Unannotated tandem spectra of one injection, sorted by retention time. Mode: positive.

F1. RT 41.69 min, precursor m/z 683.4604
Ion m/z  abundance
370.403  100
314.341  91
500.443  47
624.434  27
155.010  10
146.981  8
300.325  6
552.600  5
211.036  5
109.101  5
123.116  4

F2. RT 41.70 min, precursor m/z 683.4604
Ion m/z  abundance
624.649  100
665.697  36
666.531  20
623.706  16
625.661  15
664.594  11
552.919  9
449.532  7
626.700  7
637.783  6
429.274  6
563.734  5
627.697  5
638.652  5
585.809  5
647.796  5
551.763  5
609.745  5
503.669  4
598.650  4
571.607  4

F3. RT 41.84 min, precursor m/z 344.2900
Ion m/z  abundance
344.295  100
282.316  1
297.335  1
325.365  1

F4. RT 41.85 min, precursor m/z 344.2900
Ion m/z  abundance
301.829  100
281.283  66
229.249  56
246.266  55
196.227  49
317.176  49
309.363  46
286.199  44
310.314  40
274.336  40
109.136  38
135.082  37
232.263  35
214.169  34
242.081  33

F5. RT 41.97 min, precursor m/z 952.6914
Ion m/z  abundance
935.959  100
256.052  50
487.541  22
515.510  21
228.071  20
934.969  19
559.572  12
531.662  11
790.793  10
387.363  9
753.829  6
603.601  6
867.917  6
359.401  5
287.345  5
933.929  5
575.693  5

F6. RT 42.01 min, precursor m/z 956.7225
Ion m/z  abundance
255.292  100
227.253  68
939.913  11
256.296  5
387.387  5
359.372  4
938.920  4

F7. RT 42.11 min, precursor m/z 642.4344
Ion m/z  abundance
625.559  100
519.527  5

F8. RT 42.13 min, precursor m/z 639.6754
Ion m/z  abundance
621.648  100
583.500  90
581.621  28
579.576  26
622.699  19
576.716  19
594.472  16
565.510  13
515.597  12
433.443  8
542.712  7
527.626  7
558.743  7
595.787  7
603.665  6
584.382  5
596.672  5
255.172  5
605.746  5
607.583  4
501.582  4
597.547  4

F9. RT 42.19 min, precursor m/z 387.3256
Ion m/z  abundance
201.191  100
243.233  18
331.317  13
369.453  11
219.199  8
173.136  8

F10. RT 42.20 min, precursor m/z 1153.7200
Ion m/z  abundance
1136.016  100
817.707  88
819.692  78
1041.924  63
839.861  61
987.465  57
1040.242  49
1067.156  47
1069.006  47
1052.990  46
1041.295  44
1096.581  43
1054.671  39
1006.045  38
738.446  37
805.844  37
1140.328  36
733.816  35
888.498  32
1121.467  31
1023.812  28
797.656  28

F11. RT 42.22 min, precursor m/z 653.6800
Ion m/z  abundance
255.232  100
621.509  59
327.345  29
326.341  19
328.348  14
256.233  10
579.373  6
229.143  5
597.122  5
458.184  5
247.088  4

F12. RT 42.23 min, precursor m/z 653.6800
Ion m/z  abundance
621.668  100
635.733  41
636.645  32
329.371  24
597.660  22
595.530  16
593.689  10
610.872  10
256.229  7
572.785  6
608.888  6
594.510  5
476.995  4
599.693  4
607.838  4
524.035  4
600.671  4

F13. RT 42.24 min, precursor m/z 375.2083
Ion m/z  abundance
375.208  100
319.145  74
263.083  17

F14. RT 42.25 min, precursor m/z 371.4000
Ion m/z  abundance
195.036  100
343.376  37
116.968  22
301.329  18
353.360  17
285.009  14
268.949  7
203.143  6
355.069  5
310.998  5
283.318  5

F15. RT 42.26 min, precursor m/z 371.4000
Ion m/z  abundance
355.220  100
329.159  18
355.955  5
203.213  5

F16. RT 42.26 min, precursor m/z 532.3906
Ion m/z  abundance
431.271  100
375.208  65
487.333  50

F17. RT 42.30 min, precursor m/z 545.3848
Ion m/z  abundance
487.457  100
528.609  50
529.567  34
527.630  30
489.574  28
490.574  18
308.106  16
501.569  12
500.460  7
221.170  6
488.541  6
518.674  5
510.719  4

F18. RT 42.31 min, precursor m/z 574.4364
Ion m/z  abundance
557.647  100
488.550  40
487.462  35
556.732  27
292.292  23
517.667  18
558.678  17
490.491  13
519.618  12
518.809  11
338.378  11
420.480  10
531.677  9
337.356  8
530.634  8
539.775  8
461.685  7
543.619  6
538.691  6
512.588  5
340.401  5
320.398  5

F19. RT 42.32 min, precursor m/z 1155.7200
Ion m/z  abundance
636.494  100
1146.892  94
874.568  79
1097.975  71
607.376  68
743.017  64
870.548  64
809.979  61
1055.936  61
1058.810  60
1138.053  54
1132.960  53
1039.634  53
826.698  51
789.593  45
1036.138  45
1042.221  44
920.436  44
842.862  44
1017.423  42
819.584  42
385.698  40

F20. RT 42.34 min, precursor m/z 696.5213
Ion m/z  abundance
210.264  100
364.381  17
678.725  10
184.138  5
636.655  5
333.375  5

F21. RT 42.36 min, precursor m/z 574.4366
Ion m/z  abundance
487.540  100
556.714  30
555.685  18
338.360  15
517.616  11
304.351  8
490.596  8
538.749  7
529.610  6
539.613  6
537.870  6
530.688  6
511.498  5
519.235  5
335.381  5
565.596  5
527.839  5
518.511  5
415.364  5
481.670  4
292.329  4

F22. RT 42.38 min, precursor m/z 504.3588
Ion m/z  abundance
448.513  100
487.662  73
447.475  57
485.691  20
470.698  9
416.273  7
445.755  5
458.720  5
203.175  4

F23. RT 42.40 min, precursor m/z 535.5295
Ion m/z  abundance
479.423  100
519.303  78
490.495  56
517.631  45
503.271  33
518.548  20
281.239  19
489.537  17
480.198  10
475.577  8
423.444  8
520.569  7
488.701  7
477.480  5
299.367  4

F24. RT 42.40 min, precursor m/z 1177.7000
Ion m/z  abundance
886.613  100
885.611  43
884.607  16
1133.719  10
1177.707  7

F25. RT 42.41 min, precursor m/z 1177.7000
Ion m/z  abundance
886.895  100
885.936  43
884.891  15
1160.039  6

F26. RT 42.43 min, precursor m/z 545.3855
Ion m/z  abundance
489.534  100
488.582  40
527.714  38
526.643  32
528.533  26
500.696  15
499.725  14
307.209  10
498.713  10
501.830  10
490.719  9
375.842  8
486.589  7
471.666  7
141.182  7
400.706  6
245.209  6
453.500  6
503.390  6
407.265  6
405.423  6
510.056  6

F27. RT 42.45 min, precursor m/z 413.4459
Ion m/z  abundance
396.469  100
397.461  65
354.423  32
384.690  10
337.362  7
359.427  6
328.403  5
326.376  4

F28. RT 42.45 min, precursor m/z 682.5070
Ion m/z  abundance
264.269  100
252.268  10
282.279  10
124.112  9
113.107  5
196.181  4

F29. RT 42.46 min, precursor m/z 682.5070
Ion m/z  abundance
502.720  100
196.241  33
520.749  30
504.721  15
196.900  5
265.257  5
195.180  4
490.705  4

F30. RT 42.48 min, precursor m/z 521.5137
Ion m/z  abundance
465.531  100
491.670  79
504.662  76
463.558  59
282.334  31
283.350  28
195.199  18
409.486  16
123.154  15
489.673  14
475.708  13
447.808  12
505.680  11
477.695  11
479.662  10
209.196  10
223.222  9
138.177  9
393.475  8
266.195  8
448.532  8
417.378  8

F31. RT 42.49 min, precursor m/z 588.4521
Ion m/z  abundance
570.705  100
489.567  84
487.595  64
579.603  44
571.651  24
532.650  21
569.807  20
530.679  19
553.647  15
525.715  14
507.475  12
514.650  11
529.710  11
520.782  10
543.685  10
543.008  9
531.638  8
528.776  7
490.708  7
498.760  7
502.672  7
503.565  6

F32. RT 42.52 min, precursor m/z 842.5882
Ion m/z  abundance
184.073  100
369.182  69
370.186  49
786.397  45
361.273  37
362.277  34
481.232  34
482.234  31
384.260  25
383.255  19
120.966  18
730.337  18
313.118  10
181.026  9
326.337  6
462.204  6
657.574  5
194.999  5
461.207  5
222.079  4
576.177  4

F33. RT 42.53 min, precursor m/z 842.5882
Ion m/z  abundance
824.797  100
786.617  96
482.365  70
657.875  55
481.417  54
808.815  42
785.634  16
806.815  13
730.714  12
728.736  10
825.673  8
688.687  6
783.815  5
461.406  5
517.618  5
369.386  5
384.414  5
784.858  5
184.137  5
673.878  5
657.039  5
782.788  4

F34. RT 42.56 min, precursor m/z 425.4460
Ion m/z  abundance
397.669  100
406.913  38
366.386  31
310.350  24
396.697  21
337.701  21
368.709  18
299.776  16
298.714  15
292.220  11
381.467  11
391.394  10

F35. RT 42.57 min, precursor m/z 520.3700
Ion m/z  abundance
264.268  100
282.279  21
252.268  13

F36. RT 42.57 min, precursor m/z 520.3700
Ion m/z  abundance
502.686  100
490.655  12
503.533  10
407.489  9
501.720  8

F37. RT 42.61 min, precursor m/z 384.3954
Ion m/z  abundance
337.328  100
311.279  64
328.394  34
265.275  29
357.383  23
156.150  22
284.685  20
312.120  19
368.234  18
169.195  12
255.835  9
198.873  8
249.284  8
340.942  8

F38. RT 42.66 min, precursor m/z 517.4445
Ion m/z  abundance
405.452  100
502.601  12
499.574  8
461.419  4

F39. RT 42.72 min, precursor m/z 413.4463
Ion m/z  abundance
395.453  100
367.437  25
396.402  23
301.340  21
203.101  14
269.305  12
357.435  11
245.195  10
381.440  8
371.372  7
368.396  7
366.709  7
313.358  7
383.685  7
217.257  4

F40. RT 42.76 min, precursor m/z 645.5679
Ion m/z  abundance
558.689  100
627.755  25
628.624  24
587.714  12
533.774  6
600.770  5
585.828  5
589.633  4

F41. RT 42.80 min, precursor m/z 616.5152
Ion m/z  abundance
598.733  100
558.658  98
599.633  63
476.451  49
597.780  32
503.689  29
560.473  24
559.556  24
504.612  23
571.678  20
557.754  20
502.742  19
141.122  17
475.371  15
580.945  13
500.820  11
553.678  10
454.437  10
607.385  9
529.628  8
280.332  8
556.660  8

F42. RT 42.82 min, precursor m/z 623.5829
Ion m/z  abundance
286.326  100
547.687  39
567.487  33
605.718  16
606.814  7
511.501  6
578.682  4

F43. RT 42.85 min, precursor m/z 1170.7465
Ion m/z  abundance
879.940  100
866.359  83
1153.182  63
1140.050  62
1162.029  60
1111.440  43
707.447  38
544.661  36
1084.081  30
1089.226  30
1033.935  28
1125.450  26
432.815  21
816.812  20
1086.096  18
376.332  17
585.290  15
567.273  15
541.425  15
465.866  12
364.063  12
916.196  11

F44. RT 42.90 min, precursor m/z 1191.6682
Ion m/z  abundance
261.028  100
542.299  58
900.580  46
279.039  35
380.247  14
321.049  14
170.996  7
1191.670  6

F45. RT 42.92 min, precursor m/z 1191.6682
Ion m/z  abundance
900.837  100
542.493  26
1173.987  15
780.722  10
882.843  5

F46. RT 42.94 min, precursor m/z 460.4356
Ion m/z  abundance
131.095  100
404.416  33
443.461  30
415.448  23
113.132  23
441.773  21
338.393  14
402.478  11
359.665  8
403.467  8
328.680  8
146.167  8
424.277  7
97.135  6
418.681  6
400.486  5
425.517  5
332.680  5
378.948  4

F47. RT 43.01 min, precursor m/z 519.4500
Ion m/z  abundance
406.490  100
407.448  35
405.497  27

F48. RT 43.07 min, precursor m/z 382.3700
Ion m/z  abundance
365.433  100
327.314  22
109.096  16
228.194  12
185.829  12
172.214  11
306.739  10
126.141  10
355.674  10
271.069  10
175.189  10
311.370  10
318.230  9
154.080  9
362.786  8

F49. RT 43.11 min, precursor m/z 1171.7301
Ion m/z  abundance
1087.925  100
1112.792  89
1156.379  75
1073.093  61
1138.232  48
1155.171  42
986.655  41
1143.387  41
1108.800  40
782.858  40
989.874  39
578.221  39
727.919  36
970.623  36
592.723  31
839.794  31
1010.720  30
860.962  27
502.472  27
1157.200  27
440.807  27
847.688  25

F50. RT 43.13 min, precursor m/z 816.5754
Ion m/z  abundance
631.753  100
798.789  46
782.867  13
461.458  12
799.744  11
462.431  10
757.855  9
704.823  8
390.411  8
184.146  7
435.387  7
488.443  6
460.407  5
675.719  5
780.836  5
464.559  5
758.817  5
335.384  4
337.382  4
628.784  4

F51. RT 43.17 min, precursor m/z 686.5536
Ion m/z  abundance
629.521  100
686.556  39
517.397  16
574.431  4

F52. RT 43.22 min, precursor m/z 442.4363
Ion m/z  abundance
425.510  100
358.436  51
386.450  42
258.242  37
331.291  34
357.315  33
316.342  17
407.484  16
395.651  15
315.275  14
384.454  13
220.212  12
385.462  12
412.665  11
387.439  11
231.286  10
324.395  8
378.762  8
259.237  8
383.379  7
325.229  6
284.349  5

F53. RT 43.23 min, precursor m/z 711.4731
Ion m/z  abundance
694.653  100
693.863  44
398.440  28
655.645  17
653.720  16
575.723  14
651.723  14
476.505  13
574.680  11
692.710  10
666.680  9
613.822  9
475.438  8
599.676  7
303.333  6
265.270  6
591.480  6
517.735  5
530.596  5
635.605  5
626.748  5
637.809  4

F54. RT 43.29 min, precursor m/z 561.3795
Ion m/z  abundance
543.661  100
449.534  47
542.697  32
505.457  20
544.593  19
503.612  19
504.580  13
525.713  13
448.501  11
501.602  10
473.775  6
516.585  6
528.669  6
487.672  6
489.738  6
251.299  5
533.700  5
443.348  5

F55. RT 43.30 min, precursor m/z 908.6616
Ion m/z  abundance
255.269  100
227.255  71
891.841  28
255.962  9
487.536  4

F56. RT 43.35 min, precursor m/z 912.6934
Ion m/z  abundance
255.265  100
227.231  65
895.882  9
255.911  8
227.953  7
387.363  5
359.400  5

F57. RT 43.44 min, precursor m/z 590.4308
Ion m/z  abundance
573.619  100
572.718  63
503.501  28
534.399  28
571.722  23
532.656  18
530.769  16
554.833  13
531.756  10
527.757  9
545.716  8
530.047  8
535.301  8
516.775  7
558.689  7
478.719  6
505.584  6
491.562  6
543.828  5
546.940  5
487.780  5
513.802  5

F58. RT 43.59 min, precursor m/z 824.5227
Ion m/z  abundance
806.845  100
184.157  81
765.849  74
683.865  20
737.778  19
641.734  18
739.835  15
764.790  14
790.857  14
210.247  12
807.934  12
701.796  10
722.795  10
542.519  9
781.770  9
766.816  8
747.744  7
511.767  7
789.793  7
761.806  6
639.652  6
782.868  6

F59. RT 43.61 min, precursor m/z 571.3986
Ion m/z  abundance
553.686  100
552.862  61
554.639  24
515.428  23
563.131  15
513.741  15
527.602  14
525.650  13
511.507  11
508.661  9
371.338  9
497.770  8
271.313  6
526.608  6
529.582  5
535.651  5
486.729  4
507.691  4
536.692  4
304.261  4
399.473  4
510.508  4

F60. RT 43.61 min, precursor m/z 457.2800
Ion m/z  abundance
457.286  100
401.223  38
345.161  4
109.101  2

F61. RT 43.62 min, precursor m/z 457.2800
Ion m/z  abundance
401.389  100
439.516  6

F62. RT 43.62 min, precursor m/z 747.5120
Ion m/z  abundance
184.073  100
185.077  13
463.219  5

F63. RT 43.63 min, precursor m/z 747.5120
Ion m/z  abundance
729.864  100
184.183  58
687.807  45
689.850  44
730.726  28
649.843  26
606.811  25
688.723  20
562.804  19
729.123  18
684.413  16
575.733  15
520.651  14
463.515  14
687.009  14
736.354  13
720.542  13
711.667  13
443.694  12
707.133  12
668.968  11
691.614  11

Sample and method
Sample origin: Homo sapiens
MS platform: LTQ Orbitrap Velos
Study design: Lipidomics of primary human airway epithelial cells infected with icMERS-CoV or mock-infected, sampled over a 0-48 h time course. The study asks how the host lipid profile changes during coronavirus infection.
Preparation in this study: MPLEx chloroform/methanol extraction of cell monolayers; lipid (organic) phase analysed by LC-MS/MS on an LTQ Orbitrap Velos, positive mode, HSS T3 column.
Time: 24 h
Material: primary human airway epithelial cells
Treatment: mock infection
Method: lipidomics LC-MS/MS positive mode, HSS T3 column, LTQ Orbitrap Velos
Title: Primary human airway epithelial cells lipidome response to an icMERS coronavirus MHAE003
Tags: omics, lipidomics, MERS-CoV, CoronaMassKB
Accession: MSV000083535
